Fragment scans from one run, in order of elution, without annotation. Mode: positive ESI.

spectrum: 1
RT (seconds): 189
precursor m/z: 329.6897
m/z  I
87.0425  12
89.0602  100
91.0626  7
124.0753  9
133.0855  61
134.0886  13
144.0770  78
153.0794  11
166.0907  75
171.0060  6
173.0804  12
175.0979  11
177.1109  25
178.0831  6
179.1118  6
182.0847  6
188.1027  19
197.0609  5
210.1171  22
219.0744  6
221.1387  15
232.1290  7
257.1281  9
261.1177  7
265.1717  11
283.1682  6
283.7076  6
319.1955  6
327.2035  9
328.1490  6

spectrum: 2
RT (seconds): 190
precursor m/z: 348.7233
m/z  I
80.0556  4
87.0429  4
89.0596  96
90.0644  3
102.0687  9
111.0735  3
120.0786  2
124.0806  6
131.0697  5
133.0853  100
134.0885  3
144.0774  26
146.0927  5
155.0991  26
166.0895  15
168.1066  2
175.0943  2
177.1123  49
186.1183  2
188.1049  8
190.1259  3
199.1252  13
200.1274  2
210.1166  5
221.1391  22
232.1277  4
243.1555  4
265.1627  6
309.1918  3
340.2104  15
340.7103  6
347.1667  26

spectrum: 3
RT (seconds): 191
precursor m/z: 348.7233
m/z  I
80.0547  9
87.0435  3
89.0598  100
90.0653  3
102.0672  11
107.0708  3
111.0740  3
124.0805  17
131.0686  5
133.0857  92
134.0885  5
144.0769  14
146.0943  11
155.0990  28
166.0914  13
168.1078  3
175.0924  3
177.1124  67
188.1041  7
195.1204  3
199.1262  21
210.1159  4
221.1378  19
222.1388  2
232.1284  2
243.1515  7
265.1630  8
296.1829  2
309.1890  2
318.1967  2
340.2092  12
340.7156  5
341.2168  2
347.1667  7

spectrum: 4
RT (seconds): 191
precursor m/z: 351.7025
m/z  I
87.0435  3
89.0596  100
90.0637  10
102.0678  3
103.0376  3
131.0689  4
133.0846  66
134.0877  5
144.0768  54
145.0815  3
166.0895  45
177.1124  38
188.1039  40
199.0956  3
210.1180  10
214.0218  2
221.1372  7
231.9617  2
232.1293  9
239.1229  2
254.1438  6
261.1194  4
265.1602  4
283.1753  3
310.2034  4
329.1875  3
329.7080  3

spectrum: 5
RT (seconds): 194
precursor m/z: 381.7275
m/z  I
80.0529  5
89.0595  100
124.0804  11
131.0698  7
133.0855  83
134.0881  8
135.0966  4
144.0775  26
146.0938  4
155.0977  5
166.0904  51
177.1108  27
188.1031  57
199.1283  7
210.1187  19
211.1239  5
218.0993  5
221.1412  7
232.1303  20
233.0703  5
240.1089  4
254.1425  15
262.1299  5
265.1676  5
277.0904  4
309.1996  6
359.6883  8
362.2205  7
362.7213  8
373.2136  38
373.7200  19

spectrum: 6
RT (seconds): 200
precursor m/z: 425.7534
m/z  I
80.0554  7
89.0595  100
90.0629  4
102.0678  7
122.0626  4
133.0854  92
134.0910  5
144.0777  29
155.1007  8
166.0903  38
177.1102  39
178.1147  6
188.1039  44
189.0423  5
199.1257  10
210.1165  32
221.1381  19
232.1302  22
233.1321  4
243.1535  7
254.1445  13
265.1639  7
276.1542  12
283.1731  5
406.2492  27
406.7505  22
414.7583  6
415.2627  8
417.2396  67
417.7436  16
418.2410  5

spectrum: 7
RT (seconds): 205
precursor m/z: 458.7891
m/z  I
80.0551  11
87.0455  9
89.0597  74
102.0680  7
124.0800  5
131.0714  7
133.0853  100
134.0866  6
142.0905  6
144.0768  14
146.0923  6
155.1004  18
166.0909  18
175.0942  4
177.1131  60
188.1052  11
199.1254  15
210.1172  9
212.1288  3
219.1190  3
221.1386  27
222.1406  4
232.1254  5
243.1545  15
254.1487  4
265.1686  16
276.1565  3
309.1850  3
327.2058  3
353.2188  5
397.2501  3
450.2750  19
450.7813  7
451.2744  3
457.2363  48
458.7920  4

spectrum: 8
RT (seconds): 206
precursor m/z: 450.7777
m/z  I
80.0559  8
87.0440  3
89.0597  64
90.0648  4
102.0681  11
103.0403  3
107.0684  2
111.0742  2
113.0618  2
115.0766  2
120.0816  2
124.0815  10
131.0746  2
133.0856  100
134.0887  6
135.1026  2
144.0775  2
146.0965  3
155.0983  30
164.1018  2
166.0925  2
168.1067  5
175.0952  3
175.1180  2
177.1111  45
178.1161  2
190.1199  2
199.1256  19
215.1443  2
219.1222  3
221.1392  19
243.1530  6
265.1627  5
281.1729  2
397.2454  2
439.2356  2

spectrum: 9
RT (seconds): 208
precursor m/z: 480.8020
m/z  I
87.0427  4
89.0593  89
90.0642  4
102.0680  12
124.0802  6
131.0741  3
133.0856  100
134.0893  4
144.0786  13
155.0998  19
166.0892  13
175.0981  7
177.1122  79
178.1162  6
188.1053  14
199.1247  30
210.1161  15
221.1389  37
230.1552  3
232.1285  8
243.1548  15
265.1651  10
283.1806  4
287.1801  8
309.1881  4
353.2183  3
472.2902  20
472.7905  13
478.2509  3
479.2476  57
480.8022  11

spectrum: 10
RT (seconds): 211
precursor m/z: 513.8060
m/z  I
87.0425  6
89.0594  80
90.0627  5
102.0681  7
124.0812  6
133.0858  100
134.0856  8
144.0768  25
155.0981  8
166.0902  30
177.1124  45
188.1031  36
199.1243  14
210.1180  22
221.1394  20
232.1293  20
243.1508  7
254.1441  21
265.1678  17
276.1574  16
298.1656  9
494.3025  21
494.8040  15
502.8242  14
503.3148  17
503.8238  6
505.2911  63
505.7964  35
506.2945  11
506.7985  6
513.8083  37

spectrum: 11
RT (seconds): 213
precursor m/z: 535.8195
m/z  I
89.0601  55
131.0697  6
133.0855  100
134.0852  7
144.0780  15
166.0903  26
177.1126  62
188.1033  25
193.0490  10
199.1250  15
210.1136  21
221.1377  23
232.1313  28
243.1456  8
254.1405  23
265.1634  10
276.1618  17
283.1823  7
296.1935  6
298.1680  15
516.3165  10
524.8260  36
525.3252  15
525.8351  8
527.3098  62
527.8070  34
528.3132  10
533.3416  10
533.8384  10
535.8184  60

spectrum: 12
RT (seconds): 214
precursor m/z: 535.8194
m/z  I
80.0541  5
87.0449  10
89.0596  100
102.0711  8
111.0733  7
124.0790  9
131.0713  7
133.0858  84
144.0771  6
146.0949  7
155.0977  10
166.0908  32
177.1115  55
178.1222  6
188.1024  26
199.1268  6
210.1147  19
221.1356  21
222.1498  6
232.1306  19
243.1225  7
243.1540  9
254.1418  11
265.1680  15
276.1581  15
295.6916  7
516.3120  6
524.8265  28
525.3300  10
527.3080  59
527.8094  28
528.3018  11
533.3412  11
533.8464  9
535.8210  48

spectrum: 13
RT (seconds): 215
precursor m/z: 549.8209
m/z  I
89.0598  89
90.0629  4
107.0696  3
124.0800  7
131.0682  3
133.0854  100
134.0884  6
144.0768  10
146.0946  4
155.1002  5
166.0910  22
169.0761  3
175.0988  6
177.1111  43
178.1182  4
188.1036  26
199.1219  12
210.1151  17
221.1372  14
232.1305  18
243.1191  4
243.1531  6
254.1411  11
265.1624  7
276.1559  5
283.1739  3
287.1460  3
287.1812  4
309.1963  5
353.2150  5
391.1880  4
419.2307  3
538.3311  4
539.3354  3
546.8512  4
547.8380  5

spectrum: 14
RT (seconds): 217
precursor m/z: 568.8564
m/z  I
87.0452  11
89.0595  61
102.0662  9
124.0813  6
133.0854  100
144.0770  10
155.0988  11
166.0930  9
168.1055  6
177.1116  39
178.1162  8
188.1039  14
199.1239  5
200.1232  4
210.1175  13
221.1382  24
232.1284  11
243.1509  12
254.1414  9
265.1644  7
276.1575  7
283.1797  4
309.1919  6
327.2026  4
353.2085  5
397.2430  9
438.2374  4
560.3393  12
560.8392  4
565.8242  5
567.3018  40
568.8518  15

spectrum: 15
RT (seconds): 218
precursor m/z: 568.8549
m/z  I
87.0455  13
89.0598  96
131.0699  6
133.0858  100
134.0866  5
144.0777  14
155.1003  12
166.0925  17
175.0955  7
177.1126  80
178.1160  5
188.1025  25
199.1246  14
210.1158  14
221.1390  42
222.1422  5
232.1288  11
239.1504  5
243.1512  8
254.1445  10
265.1641  11
276.1551  7
287.1819  7
309.1910  6
353.2163  8
397.2405  5
441.2681  5
494.3155  5
560.3385  7
567.3029  35
568.8575  15

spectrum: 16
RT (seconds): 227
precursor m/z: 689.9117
m/z  I
89.0585  44
103.0415  6
117.0926  13
124.0832  6
133.0848  51
144.0707  12
146.0888  6
155.0997  11
157.0795  5
159.0918  6
166.0892  15
177.1104  34
178.1151  10
188.1044  8
199.1259  10
219.1178  8
221.1401  22
243.1617  10
254.1419  8
276.1529  13
295.6908  7
296.6982  5
309.1870  9
375.2014  9
628.2561  5
670.4092  7
678.9228  42
679.4238  27
679.9095  11
680.4174  5
681.4098  17
681.9047  16
683.3857  10
687.4338  51
687.9352  52
689.9111  100

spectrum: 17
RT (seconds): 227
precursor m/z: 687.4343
m/z  I
80.0562  7
87.0457  10
89.0592  56
125.0979  7
133.0869  60
144.0776  16
164.0816  8
177.0673  9
177.1151  39
192.1391  7
221.1367  12
222.1424  11
239.1366  12
245.1222  9
283.1681  7
317.7049  9
319.1795  11
327.2109  15
342.2037  7
529.2611  7
547.3513  7
563.9973  9
609.3622  9
657.3643  9
671.4719  8
678.9200  57
678.9729  10
679.4024  18
679.5160  7
681.4056  18
681.9199  23
685.3503  8
687.4328  100

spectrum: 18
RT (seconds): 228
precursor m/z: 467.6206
m/z  I
80.0538  12
89.0599  100
90.0617  8
102.0682  46
107.0667  6
124.0817  37
131.0714  6
133.0871  85
134.0906  10
144.0764  30
146.0929  22
155.1013  30
164.1020  5
166.0895  19
168.1064  9
174.0728  6
175.0906  10
177.1126  55
178.1156  7
188.1030  11
199.1245  15
210.1171  11
215.1272  25
221.1374  38
232.1313  16
254.1447  11
265.1656  18
276.1558  5
283.1705  9
415.2353  5
435.2577  12
453.2671  16

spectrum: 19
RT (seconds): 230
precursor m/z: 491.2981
m/z  I
80.0544  21
87.0440  5
89.0596  89
90.0634  6
102.0672  14
117.0930  5
122.0631  4
124.0811  30
125.0810  3
133.0857  100
134.0880  5
144.0789  8
155.1007  48
166.0918  8
168.1027  8
175.0963  4
175.1466  4
177.1130  65
178.1194  5
188.1028  13
190.1178  5
199.1277  10
210.1148  4
219.1180  4
221.1385  33
222.1427  5
232.1313  4
243.1507  11
254.1467  5
265.1631  5
298.1602  3
322.2047  4
489.2334  7

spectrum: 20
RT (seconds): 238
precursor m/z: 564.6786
m/z  I
80.0547  13
87.0421  8
89.0595  100
90.0621  9
102.0666  21
103.0428  10
114.0638  5
117.0868  8
124.0796  15
131.0690  7
133.0855  74
134.0873  11
144.0742  11
146.0952  12
152.9366  5
155.0977  28
164.1084  5
166.0862  12
175.0945  10
177.1116  96
188.1046  13
190.1225  6
199.1273  53
219.1249  6
220.9506  6
221.1346  23
232.1267  9
243.1497  20
244.1486  5
265.1634  12
279.8168  7
295.2308  6
309.1879  6
313.1619  6
371.2203  5
397.2603  5

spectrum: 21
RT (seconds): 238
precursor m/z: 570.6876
m/z  I
80.0555  9
87.0458  12
89.0602  100
102.0677  20
117.0927  19
124.0786  17
131.0685  14
133.0849  62
146.0935  21
155.0993  31
166.0885  17
168.1060  19
177.1106  83
184.7780  10
188.1070  22
199.1261  26
211.1148  13
215.1286  15
221.1417  36
232.1282  13
243.1471  47
254.1395  15
258.1499  9
265.1647  17
278.1684  12
279.8232  12
287.1700  10
309.1652  10
309.1916  9
315.1689  10
375.2032  11
437.2136  9
479.2454  9
503.0843  9
509.2901  9
568.6825  11

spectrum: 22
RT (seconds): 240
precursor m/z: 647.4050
m/z  I
89.0600  13
125.1029  5
131.0692  5
133.0603  7
133.0809  7
177.1049  10
193.1310  4
197.1208  6
203.0456  5
203.1475  4
213.1578  4
215.0521  4
215.1284  100
216.1200  7
217.1328  5
225.0646  6
241.1410  5
259.1642  7
303.1802  5
321.0482  4
347.1841  5
347.2058  5
421.3193  6
443.2180  4
462.2450  6
504.0428  4
530.3357  4
538.9530  4
582.8016  4
611.2473  7
611.3726  10
629.3687  17
640.2380  5
644.3243  6
645.3455  7
647.4031  25

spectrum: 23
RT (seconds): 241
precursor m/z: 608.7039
m/z  I
87.0460  11
89.0599  53
90.0625  10
102.0682  19
124.0803  22
131.0684  11
133.0360  6
133.0856  100
155.0998  32
166.0842  9
168.1084  12
175.0972  9
177.1117  66
178.1158  7
180.1000  7
182.1395  6
188.0992  8
199.1267  34
221.1416  21
222.1434  7
223.1536  7
232.1263  7
243.1557  14
254.1429  15
267.9974  7
276.1487  8
277.9311  7
291.1769  7
300.1910  7
340.2218  8
358.1654  11
515.7598  7
526.2988  6
605.2835  12
606.0009  11
606.3166  7

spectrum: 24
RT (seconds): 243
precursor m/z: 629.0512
m/z  I
80.0549  12
89.0603  100
102.0672  18
124.0791  18
133.0842  56
134.0698  11
140.0735  13
164.1063  11
166.0950  27
167.0847  11
172.1193  12
176.0991  22
177.1145  51
188.1037  12
199.1266  24
221.1367  62
232.1284  13
243.1543  42
250.1060  11
265.1683  12
291.8245  13
309.1927  14
324.1841  11
353.2181  11
380.1537  12
393.2136  17
395.2448  12
432.7753  14
463.2564  11
476.3076  18
531.3926  24
579.8952  12
620.7299  20
626.6584  12
627.0089  14
627.3782  18

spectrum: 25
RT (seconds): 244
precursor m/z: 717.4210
m/z  I
89.0575  7
123.0840  17
125.0956  11
133.0844  22
147.0736  7
159.0863  11
178.1129  11
197.1122  8
215.1259  100
216.1286  10
220.1271  9
223.1497  7
256.0891  8
257.1894  11
259.1494  8
265.2197  9
270.0786  8
305.0727  8
334.1569  8
335.1038  8
411.1298  8
430.1799  9
437.0392  7
439.2032  8
444.1493  7
451.1686  8
487.7698  9
492.5253  8
523.6373  8
577.3499  8
601.1618  8
634.8986  8
641.2913  8
672.0046  9
699.4108  16
709.8803  8

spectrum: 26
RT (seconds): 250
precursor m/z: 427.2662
m/z  I
86.0944  9
102.0682  10
113.9654  15
115.0764  8
117.0885  12
124.0722  7
135.1224  9
136.0301  7
163.1070  16
164.1167  8
175.1349  7
177.1078  7
226.0975  7
249.1817  8
251.0526  8
263.1340  7
291.1495  8
307.1490  11
307.1918  11
309.0923  10
309.1832  8
309.2269  9
311.1786  9
314.1909  9
335.2037  8
365.1561  18
366.1562  10
383.3019  7
384.2150  8
403.1595  7
406.7485  9
411.2448  8
424.8804  9
425.1820  87
425.2996  9
427.2691  100

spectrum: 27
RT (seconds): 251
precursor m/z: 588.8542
m/z  I
87.0473  31
89.0588  60
102.0682  32
124.0840  17
133.0849  90
155.0956  21
161.1150  21
166.0918  26
177.1127  85
181.1017  22
193.0794  18
199.1340  100
210.1180  33
221.1407  51
229.1496  14
232.1204  15
251.1186  17
265.1649  14
276.1188  21
279.8252  14
333.1902  63
346.1958  67
347.1924  44
348.2023  22
351.8794  15
382.6850  17
393.1961  25
406.2159  19
447.2058  16
449.1918  18
464.2180  53
465.2243  67
551.3494  20
586.3540  27
586.8093  18
587.2906  30

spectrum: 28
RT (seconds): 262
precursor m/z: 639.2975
m/z  I
102.0666  23
133.0871  16
142.0929  12
144.0733  12
177.1129  12
200.1069  12
207.0549  15
211.1303  10
242.1260  14
255.7900  11
273.1610  14
299.1746  10
301.1524  18
302.1605  12
309.1974  11
310.1400  11
325.1550  14
329.1505  15
335.1635  11
349.1916  13
355.1721  13
385.1941  12
413.1653  10
415.2504  12
429.1748  16
430.1668  10
431.1789  27
455.2111  18
550.0738  11
552.5861  10
565.6465  11
615.3048  10
622.3318  10
637.2773  13
637.3775  12
639.3058  100

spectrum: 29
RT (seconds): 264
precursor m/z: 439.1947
m/z  I
113.0953  4
120.0821  4
131.0477  4
131.0835  4
143.0435  4
159.1182  7
160.0824  7
173.1368  5
177.1241  9
195.0959  5
195.1290  3
199.1345  7
215.1463  3
219.1350  3
237.1451  5
247.1647  4
267.1795  4
315.1527  6
319.1498  8
320.9898  4
321.1306  4
336.0135  5
349.0663  4
375.6709  4
377.1583  9
379.1766  6
381.1533  4
381.1884  4
385.2597  5
391.0971  3
397.1529  4
401.2145  4
437.1324  3
437.1790  4
437.3498  4
439.1939  100

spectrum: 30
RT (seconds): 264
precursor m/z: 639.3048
m/z  I
115.0794  10
121.0642  11
121.1009  10
133.1027  10
166.0896  11
172.0811  10
175.1475  11
177.1122  12
182.8594  12
193.0525  12
201.1678  10
215.1296  10
219.1143  11
222.1212  10
230.1432  12
241.1465  13
255.1522  21
273.1246  12
295.1815  14
299.1349  15
299.1744  21
301.1544  37
303.1360  10
315.1395  10
325.2054  11
330.9912  10
368.1338  11
429.1586  35
430.1574  12
431.1754  27
487.9432  13
517.2374  13
571.8052  10
619.3198  12
636.3220  11
639.3035  100

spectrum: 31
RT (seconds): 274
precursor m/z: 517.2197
m/z  I
82.0736  5
83.0488  5
89.0583  15
101.0592  7
117.0686  5
132.0760  6
142.9389  100
144.9343  6
160.9418  5
161.1306  9
163.0240  5
169.1119  7
178.1150  8
201.1277  13
211.1149  6
213.1247  5
278.1489  5
291.1800  5
304.6685  5
309.1727  10
313.1025  8
321.1616  6
332.1048  8
360.2389  6
381.1846  5
385.0725  5
394.2372  8
395.8400  6
397.2728  10
398.2689  5
401.2174  6
461.5491  10
472.1579  7
473.2253  5
484.2811  5
517.2209  59

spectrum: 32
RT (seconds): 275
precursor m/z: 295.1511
m/z  I
135.1242  14
189.7905  8
228.9563  5
235.1073  4
235.1339  18
266.9991  6
277.2096  8
285.2018  8
293.1390  8
293.2072  5
295.1545  100

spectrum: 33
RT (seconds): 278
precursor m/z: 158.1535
m/z  I
95.0832  5
97.1007  6
116.0649  4
141.9556  6
158.1552  100

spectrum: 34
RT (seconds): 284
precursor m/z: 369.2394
m/z  I
81.0682  34
93.0704  34
121.0651  47
124.0858  34
133.0995  42
147.0658  36
147.1171  40
148.0122  34
161.0950  44
163.1399  41
165.0918  60
167.0686  38
177.0905  34
178.0219  42
187.1130  40
191.1057  42
193.1007  44
195.0412  37
217.1999  34
229.1536  33
248.9572  33
250.1593  42
251.8619  42
269.9358  34
271.0829  34
281.1402  34
306.1695  33
307.1595  51
309.1659  48
310.1892  74
312.2044  33
315.1541  44
329.1139  36
367.1795  100
367.2232  53
367.2757  42

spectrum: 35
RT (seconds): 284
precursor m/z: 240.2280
m/z  I
79.0561  100
134.0970  95
151.1472  64
223.1717  64

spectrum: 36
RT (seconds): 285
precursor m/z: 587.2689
m/z  I
89.0620  10
129.0691  8
130.0750  8
139.1104  8
154.8143  10
158.1011  9
183.0982  9
184.1080  7
187.0584  7
216.1006  9
225.1838  11
226.1087  8
227.1460  13
242.1039  22
256.1176  9
265.0471  7
271.1727  9
272.1616  12
299.1378  100
301.1460  7
305.2502  9
317.2116  13
331.1570  11
344.3036  7
381.2381  9
391.1921  9
393.1832  7
419.3290  8
425.3056  12
427.1751  8
447.3012  12
468.2560  9
545.0466  8
557.3393  9
570.3644  10
585.3054  11

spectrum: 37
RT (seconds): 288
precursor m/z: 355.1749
m/z  I
97.0595  34
109.0731  28
121.0661  51
121.1043  49
149.0565  44
160.1174  26
177.1319  37
185.0219  28
186.1034  50
214.0664  28
228.1092  37
235.1297  35
254.1048  38
267.1688  43
287.0507  25
287.1717  56
295.0763  32
295.1551  38
301.2159  35
337.1875  24
339.2361  26
339.6601  69
341.1960  38
347.7770  47
351.0334  38
353.1654  26
355.1734  100

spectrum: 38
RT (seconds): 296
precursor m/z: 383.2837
m/z  I
89.0600  2
95.0878  2
133.0916  3
156.0892  1
171.1382  100
172.1413  14
285.9014  1
321.1797  3
321.2178  1
325.2059  1
331.1942  1
343.1300  1
365.2525  9
366.2054  1
366.2549  3
376.1282  1
381.1817  2

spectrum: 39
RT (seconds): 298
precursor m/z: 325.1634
m/z  I
123.1198  9
124.1164  7
133.0876  5
151.1111  5
163.1015  7
183.1362  5
204.1389  8
205.1184  8
207.1721  6
213.1302  5
223.1299  5
227.0361  9
243.1677  4
250.2349  9
251.0035  5
253.0850  7
263.1543  10
264.1541  7
265.1036  10
265.1495  6
282.1428  7
287.2067  4
303.1545  7
306.0998  8
307.6957  4
314.8831  7
318.2760  5
323.1780  19
323.6619  11
325.1642  100

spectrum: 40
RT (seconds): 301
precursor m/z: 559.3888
m/z  I
89.0598  6
133.0852  6
171.1377  100
172.1412  12
173.1425  1
177.1102  3
215.1631  2
303.2148  2
541.3575  23
542.3615  8
543.3634  1
559.3878  12

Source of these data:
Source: Homo sapiens
MS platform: maXis impact HD
Sample: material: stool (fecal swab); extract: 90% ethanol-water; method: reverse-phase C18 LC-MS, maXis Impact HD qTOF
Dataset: American Gut Phase 1 - Metabolomics
